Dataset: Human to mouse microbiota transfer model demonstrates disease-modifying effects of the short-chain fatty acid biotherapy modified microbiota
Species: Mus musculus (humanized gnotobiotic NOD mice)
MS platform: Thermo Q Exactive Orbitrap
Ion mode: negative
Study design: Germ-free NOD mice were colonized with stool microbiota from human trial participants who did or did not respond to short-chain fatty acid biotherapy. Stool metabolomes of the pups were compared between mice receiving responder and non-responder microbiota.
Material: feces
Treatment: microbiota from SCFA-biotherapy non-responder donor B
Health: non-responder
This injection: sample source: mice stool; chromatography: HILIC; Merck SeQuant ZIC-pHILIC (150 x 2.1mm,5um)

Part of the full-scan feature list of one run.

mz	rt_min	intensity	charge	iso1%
340.1387	5.47	4.0e5	-	-
329.1047	5.47	3.7e5	-	-
240.1238	5.47	2.9e5	-	-
125.8996	5.49	6.5e5	-	-
223.1084	5.49	4.2e5	-	-
380.0994	5.49	4.1e5	-	-
298.0691	5.49	3.5e5	-	-
351.1567	5.49	2.5e5	-	-
196.0942	5.50	4.1e5	-	-
90.9712	5.50	2.7e5	-	-
267.0990	5.50	2.6e5	-	-
215.1287	5.52	3.5e5	-	-
432.1298	5.52	2.5e5	-	-
213.0876	5.52	2.5e5	-	-
256.1179	5.53	1.1e6	-	-
405.1575	5.53	3.1e5	-	-
261.0983	5.53	2.6e5	-	-
324.0801	5.55	7.2e5	-	-
321.1465	5.55	2.4e5	-	-
313.1281	5.56	2.5e5	-	-
200.0562	5.56	2.4e5	-	-
410.1452	5.58	3.2e5	-	-
281.6319	5.61	3.7e5	-	-
340.1034	5.61	3.2e5	-	-
281.1289	5.63	4.4e5	-	-
282.6399	5.66	2.8e5	-	-
211.0974	5.66	2.7e5	-	-
314.1243	5.66	2.5e5	-	-
323.1617	5.66	2.5e5	-	-
515.1216	5.67	2.9e5	-	-
211.1338	5.70	2.8e5	-	-
305.0870	5.70	2.6e5	-	-
262.1090	5.73	2.4e5	-	-
143.1075	5.75	2.5e5	-	-
323.1256	5.76	4.4e5	-	-
367.1511	5.76	2.5e5	-	-
481.3166	5.79	2.5e5	-	-
287.0564	5.82	3.1e5	-	-
320.1339	5.85	2.9e5	-	-
278.2205	5.85	2.7e5	-	-
